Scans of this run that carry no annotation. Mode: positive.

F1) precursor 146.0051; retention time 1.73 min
95.0085:999 86.9920:730 134.9202:680 104.0128:545 95.9979:418 90.9477:408 126.9718:258 70.9566:250 73.9273:225 116.9049:207 118.9446:182 135.9216:175 72.9417:168 71.9284:167

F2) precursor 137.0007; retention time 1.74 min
86.9918:999 95.0093:714 96.0000:420 104.0138:325 116.0062:220 77.9852:204 97.0013:129 99.0018:64 125.0096:61 118.9382:59 79.0123:52 116.9999:49 106.9985:48 86.0038:43

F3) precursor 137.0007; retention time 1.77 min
86.9919:999 95.9988:624 95.0081:520 104.0151:480 86.0012:223 116.0057:171 76.9952:147 77.9682:70 96.0590:70 78.8784:66 73.9377:66 107.9921:65 97.0103:63 74.0113:63

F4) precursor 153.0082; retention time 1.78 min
97.0070:999 78.9960:366 140.9799:297 141.9880:212 123.0064:185 101.0152:138 141.0156:127 104.9934:113 118.0167:101 150.9616:79 138.9989:76 108.9890:75 109.0107:70 124.9829:67

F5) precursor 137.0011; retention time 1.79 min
95.0094:999 95.9974:812 104.0141:662 86.9939:604 86.0029:421 77.9886:276 116.0077:272 125.0122:130 87.9282:100 99.0148:83 97.9990:69 87.9975:67 108.0121:63 89.1066:53

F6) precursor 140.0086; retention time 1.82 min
97.0079:999 99.0027:573 110.0097:323 78.9962:302 120.9904:152 118.9945:122 97.9939:120 125.0052:103 118.0194:102 79.0203:99 108.9630:95 101.9912:93 116.9631:77 125.9569:77

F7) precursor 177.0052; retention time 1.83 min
95.0086:999 104.0139:592 96.0050:400 116.0055:391 86.0037:294 118.0003:181 86.9948:170 105.0144:145 117.0033:138 125.0108:128 126.0085:110 97.0051:107 91.0529:106 147.0061:96

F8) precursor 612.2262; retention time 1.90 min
316.1080:999 464.1726:763 325.1126:550 464.6766:387 319.1142:310 323.0817:159 279.0548:145 465.1743:135 371.0988:115 324.0899:85 201.0918:79 231.1039:75 341.0901:72 326.1165:67

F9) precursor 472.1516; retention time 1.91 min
324.0910:999 175.0764:531 321.0400:429 351.0601:327 315.0882:308 187.0780:280 203.1091:277 175.1115:255 188.0804:238 81.0680:233 133.0647:210 287.0337:209 171.0814:198 228.0099:194

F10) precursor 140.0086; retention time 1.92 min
97.0093:999 99.0021:568 78.9960:489 101.9940:278 124.9663:249 125.9714:164 79.0162:144 90.9778:140 80.9874:114 120.9859:108 115.0160:105 107.0048:97 122.9866:89 88.9669:88

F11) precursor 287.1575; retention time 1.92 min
115.0879:999 158.0836:953 70.0655:527 142.0869:470 175.1083:351 113.0584:335 283.0540:230 227.0637:220 157.0966:183 119.0873:175 246.1526:156 103.0540:155 243.1310:149 227.0372:147

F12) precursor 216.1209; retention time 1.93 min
144.0815:999 95.0099:786 157.0101:574 116.0066:540 97.0080:499 104.0159:376 141.9866:275 117.0035:264 198.1145:255 96.0065:239 112.0767:221 137.9990:219 86.0609:194 117.0673:170

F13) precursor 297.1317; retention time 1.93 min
236.9834:999 176.9765:269 177.0898:145 189.0930:123 194.9885:120 258.1297:114 141.0684:113 121.0657:109 218.9752:105 128.0598:97 249.1175:92 125.0638:83 146.0924:74 145.0648:73

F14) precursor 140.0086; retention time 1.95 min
97.0063:999 78.9977:585 117.0121:558 99.0046:396 124.9647:325 88.0158:230 102.0016:222 104.9750:219 110.9875:184 96.9080:166 109.0089:157 110.0093:155 125.0110:151 88.9929:145

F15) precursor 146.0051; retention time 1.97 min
95.0083:999 104.0129:819 86.9923:712 86.0045:564 72.9353:558 134.9201:456 90.9486:441 95.9989:350 108.9542:293 117.9091:225 116.9069:201 88.9695:153 86.0917:152 136.9133:147

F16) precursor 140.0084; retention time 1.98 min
97.0071:999 99.0045:436 78.9943:275 124.9612:171 80.9907:128 117.0126:88 106.9597:65 76.9996:64 108.9720:63 122.9871:59 76.9625:56 78.9484:46 118.9915:39 104.9565:35

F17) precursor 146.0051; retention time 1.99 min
104.0119:999 90.9457:811 86.9929:779 134.9189:662 95.0089:609 72.9369:448 95.9953:244 116.9742:225 118.9251:179 71.9264:176 94.0004:174 116.9142:167 70.9539:162 135.9206:158

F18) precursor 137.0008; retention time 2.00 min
95.0093:999 95.9982:587 104.0144:540 86.9920:344 77.9882:313 86.0031:201 97.0047:91 98.9953:79 74.0111:65 116.9942:59 95.0992:57 105.0077:45 107.9906:41 102.9544:40

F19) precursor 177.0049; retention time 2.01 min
95.0089:999 104.0150:532 96.0051:377 86.0031:332 116.0057:305 117.0035:191 147.0061:169 97.0037:119 126.0072:97 105.0133:95 117.9999:94 146.0062:73 87.0005:70 76.9973:62

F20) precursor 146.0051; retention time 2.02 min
95.0089:999 108.9577:445 86.9933:390 72.9359:349 90.9448:293 95.9994:229 104.0142:212 134.9183:206 106.9816:169 135.9208:156 86.0038:149 89.9385:130 89.9887:112 107.0013:111

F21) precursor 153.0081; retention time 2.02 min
97.0068:999 101.0126:269 141.0135:260 78.9956:260 140.9777:180 104.9951:143 141.9822:134 122.9692:132 138.9991:130 118.0176:117 123.0052:110 108.9902:107 109.0082:99 126.9998:91

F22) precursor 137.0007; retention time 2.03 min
95.0090:999 104.0136:775 86.9931:670 95.9981:570 77.9866:231 86.0022:136 87.9316:119 97.0044:111 87.9979:93 99.0052:90 108.0175:76 125.0127:67 107.9883:40 120.9659:38

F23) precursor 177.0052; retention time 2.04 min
95.0088:999 104.0136:369 96.0065:319 116.0050:266 86.0037:245 97.0000:156 125.0109:107 105.0119:79 126.0093:64 146.0085:63 87.0020:62 147.0037:62 117.0042:59 108.9948:56

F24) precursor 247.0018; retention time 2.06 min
159.0058:999 186.9278:654 171.9046:577 187.0025:557 143.0108:460 143.9827:330 168.9898:263 125.0009:241 153.8944:209 90.9024:197 140.9949:153 168.9217:150 189.9151:143 171.9790:97

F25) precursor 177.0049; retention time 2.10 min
95.0089:999 104.0142:435 86.0031:399 96.0064:263 116.0067:197 117.0043:174 97.0038:139 86.9921:97 105.0105:91 125.0104:88 126.0081:73 118.0015:70 147.0065:65 108.9958:63

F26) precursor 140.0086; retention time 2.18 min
99.0036:999 97.0061:971 124.9642:419 78.9964:378 80.9913:359 110.0088:240 118.0654:192 125.0029:174 102.0134:145 99.9789:135 109.9451:133 122.9720:132 108.0057:123 96.9829:106

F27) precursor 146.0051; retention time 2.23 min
95.0086:999 95.9991:390 90.9457:217 106.9799:155 86.0059:149 108.9597:148 86.9901:139 104.0140:130 116.9081:114 134.9204:108 77.9892:97 118.9226:80 87.9966:74 72.9353:65

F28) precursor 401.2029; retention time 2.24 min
146.0608:999 144.0814:796 214.1451:675 188.0707:574 110.0961:553 130.0647:484 118.0652:465 270.1338:330 355.2016:289 168.1048:206 145.0835:192 272.1480:141 384.1860:102 170.0607:101

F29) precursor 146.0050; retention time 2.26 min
134.9201:999 72.9372:557 86.0030:491 136.9143:350 95.0093:331 86.9930:269 116.9084:269 106.9857:210 135.9200:206 123.9925:200 108.9602:192 73.9373:172 88.9660:159 109.9649:159

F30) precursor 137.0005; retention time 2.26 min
95.0095:999 95.9984:913 104.0140:826 86.9924:426 86.0042:311 116.0058:275 125.0137:153 77.9880:153 87.9971:112 102.9517:95 94.0454:62 76.9957:58 97.0010:51 78.0087:49

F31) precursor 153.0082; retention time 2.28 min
97.0078:999 118.0155:406 110.0186:386 140.9787:350 101.0117:334 108.9899:311 141.0163:267 109.0095:243 141.9874:227 104.9955:210 123.0089:209 78.9956:207 122.9672:206 132.0136:165

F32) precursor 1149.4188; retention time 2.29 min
575.2263:999 576.2290:257 413.1715:234 188.0704:167 396.1479:138 165.0547:135 558.1982:93 343.1291:83 340.1549:81 414.1711:72 144.0811:63 311.1027:62 238.0838:61 378.1344:60

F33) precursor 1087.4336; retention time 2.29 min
575.2269:999 576.2322:254 413.1720:195 188.0705:169 396.1441:119 144.0811:71 381.1429:66 343.1299:65 395.1590:62 238.0863:62 165.0537:60 558.2068:57 158.0971:46 382.1451:46

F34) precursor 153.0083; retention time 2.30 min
97.0073:999 141.0144:341 118.0181:229 101.0132:216 123.0074:175 140.9820:160 109.0097:159 110.0193:149 78.9962:124 122.9673:117 150.9616:107 90.9782:92 104.9547:86 96.9857:83

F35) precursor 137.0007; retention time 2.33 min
95.0092:999 95.9989:886 104.0149:668 86.9937:576 77.9870:310 116.0047:177 76.9955:113 86.0028:111 118.0021:90 87.9279:70 79.0217:67 87.9987:61 95.9352:53 113.0167:50

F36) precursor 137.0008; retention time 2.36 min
95.0081:999 95.9991:742 86.9930:740 104.0142:266 116.0065:189 77.9882:171 86.0031:117 125.0112:88 102.9535:61 96.9992:58 109.9861:58 86.9522:46 87.9936:38 101.0029:33

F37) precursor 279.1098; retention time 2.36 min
279.1135:999 264.0881:252 219.0910:189 205.0767:95 220.0944:66 143.0729:63 206.0806:46 265.0947:41 263.0755:35 218.0835:29 277.0920:24 222.0844:24 191.0739:22 221.1065:22

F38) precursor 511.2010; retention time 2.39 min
333.1600:999 349.1553:381 334.1612:235 331.1455:201 279.1138:140 317.1240:133 332.1506:80 318.1367:77 350.1588:71 259.1254:64 319.1445:61 273.1404:56 303.1118:52 287.1211:42

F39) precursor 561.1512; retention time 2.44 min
399.1051:999 149.0200:708 329.0639:384 255.0878:212 381.0938:208 337.1057:160 163.0411:141 355.1254:114 400.1142:108 352.1391:108 203.0357:88 382.0973:78 70.0668:72 351.1338:70

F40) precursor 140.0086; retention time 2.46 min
97.0080:999 99.0040:785 124.9659:757 80.9907:665 125.9686:295 108.9760:279 75.9738:241 81.9897:187 128.0065:184 90.9986:181 137.9467:181 95.9950:153 88.9935:149 90.9767:148

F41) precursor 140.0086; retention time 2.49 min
97.0069:999 99.0030:490 78.9945:342 110.0092:239 123.9759:177 80.9623:175 131.9957:168 80.0663:147 117.0124:142 88.9935:138 124.9639:129 80.9795:85 81.0164:83 97.9979:35

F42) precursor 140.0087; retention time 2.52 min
99.0031:999 78.9952:507 110.0083:388 97.0048:352 124.9637:332 88.9921:218 125.9675:106 118.9909:99 106.9561:96 102.9934:94 122.9694:82 129.9578:79 120.9903:77 124.9900:64

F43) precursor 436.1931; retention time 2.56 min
263.0942:999 235.0968:994 405.1843:652 185.1105:450 336.1123:431 280.1180:346 406.1868:267 145.0741:231 262.0840:214 332.1152:190 319.0876:184 236.1047:162 249.0791:137 206.0559:123

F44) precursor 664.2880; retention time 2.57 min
564.2131:999 633.2799:974 634.2911:654 565.2168:610 261.0788:263 289.0720:225 262.0828:214 519.1857:161 635.2910:157 566.2230:134 290.0780:132 501.1828:122 520.1985:116 392.1440:116

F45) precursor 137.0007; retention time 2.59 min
95.0091:999 86.9929:800 95.9993:668 104.0149:500 86.0025:364 125.0109:228 77.9863:139 116.0064:123 97.0042:119 102.9507:59 88.0016:54 109.9801:43 91.9779:43 77.0009:41

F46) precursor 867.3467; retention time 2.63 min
434.1841:999 403.1652:948 334.0942:785 289.0723:453 335.1006:407 404.1695:320 435.1901:303 261.0775:238 290.0780:211 318.0751:165 262.0836:129 263.0909:99 336.1065:92 319.0801:72

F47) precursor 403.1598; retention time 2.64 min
261.0778:999 289.0724:452 334.0935:432 262.0836:414 335.1003:173 290.0782:165 206.0719:163 263.0928:160 403.1651:105 234.0707:94 234.0874:87 233.0825:83 107.0483:80 318.0771:71

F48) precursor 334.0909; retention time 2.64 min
261.0784:999 262.0825:349 152.9691:309 289.0746:288 179.0611:273 134.9571:272 334.0955:225 206.0733:181 119.9631:168 233.0827:159 263.0934:157 290.1385:150 207.0780:142 261.0336:138

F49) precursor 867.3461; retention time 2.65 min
434.1831:999 403.1659:937 334.0935:935 289.0721:636 335.0989:462 404.1698:373 261.0767:324 435.1884:323 290.0788:302 262.0828:226 318.0747:184 263.0902:159 336.1053:112 307.0992:101

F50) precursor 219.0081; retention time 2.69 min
159.0075:999 143.9839:545 140.9955:200 158.9530:105 125.9722:82 219.0081:76 97.0085:72 98.9994:66 143.9303:56 177.0504:54 78.9942:52 150.9437:40 157.0146:39 145.9681:35

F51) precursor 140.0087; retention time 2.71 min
99.0052:999 97.0044:698 78.9946:631 80.9944:511 97.0260:379 97.9984:327 101.0027:283 118.9968:253 81.9843:226 115.0176:223 80.0254:218 79.9760:152 124.9529:151 101.9552:143

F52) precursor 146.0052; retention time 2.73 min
95.0081:999 104.0149:842 86.9937:640 95.9980:630 90.9466:441 134.9175:401 77.9890:324 86.0015:255 108.9557:180 136.9349:168 100.9391:163 76.9952:148 116.9148:136 105.9300:110

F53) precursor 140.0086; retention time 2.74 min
97.0096:999 99.0022:914 78.9961:690 124.9645:583 119.0170:458 80.9925:199 117.0130:174 110.0066:172 97.9923:170 78.9668:168 109.0131:156 120.9552:128 104.9587:100 125.0011:88

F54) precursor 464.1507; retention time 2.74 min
223.0744:999 365.0767:794 222.0670:659 294.0739:625 171.0560:593 250.0599:527 221.0581:457 336.0718:455 277.0445:424 293.0633:400 433.1430:273 265.0712:245 249.0585:234 142.0535:225

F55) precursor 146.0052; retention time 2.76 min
95.0091:999 86.9924:499 104.0148:475 77.9901:338 90.9496:330 85.9980:323 96.0006:282 97.0014:181 87.9928:175 71.9221:170 100.9406:163 134.9205:160 70.9569:150 116.9089:147

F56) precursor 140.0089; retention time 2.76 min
78.9985:999 99.0028:886 97.0075:753 134.9587:329 109.0039:318 109.0823:314 107.9634:276 112.0064:276 76.9669:274 74.9292:269 124.9645:217 110.9850:181 108.9572:148 90.9857:144

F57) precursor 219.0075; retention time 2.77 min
159.0064:999 143.9827:563 125.9717:117 143.9293:98 122.9850:92 158.9523:72 192.9641:72 150.9550:69 104.0202:61 219.0082:58 140.9939:56 161.9902:56 117.0114:53 134.9589:50

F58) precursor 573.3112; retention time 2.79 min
477.2766:999 459.2681:259 373.1900:234 495.2892:189 478.2815:182 513.2950:167 228.0904:157 257.1288:120 537.2927:108 229.1332:86 273.1218:73 573.3157:58 343.1328:49 460.2706:47

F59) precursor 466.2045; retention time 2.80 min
366.1204:999 435.1913:576 261.0767:449 349.0940:425 263.0911:379 262.0850:292 348.1091:290 323.1149:289 367.1238:216 289.0730:193 290.0792:185 264.0984:168 221.0822:145 306.0984:138

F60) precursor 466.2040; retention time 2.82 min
366.1158:999 348.1133:804 235.0968:613 367.1268:540 261.0791:525 358.1191:485 306.0992:478 323.1150:435 262.0842:315 298.0921:308 265.0862:305 108.0565:298 435.1930:275 233.0836:246

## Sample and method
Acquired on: Maxis II HD Bruker q-TOF
Study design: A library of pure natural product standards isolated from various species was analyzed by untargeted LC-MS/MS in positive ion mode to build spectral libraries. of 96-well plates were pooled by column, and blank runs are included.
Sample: run type: standard
Study: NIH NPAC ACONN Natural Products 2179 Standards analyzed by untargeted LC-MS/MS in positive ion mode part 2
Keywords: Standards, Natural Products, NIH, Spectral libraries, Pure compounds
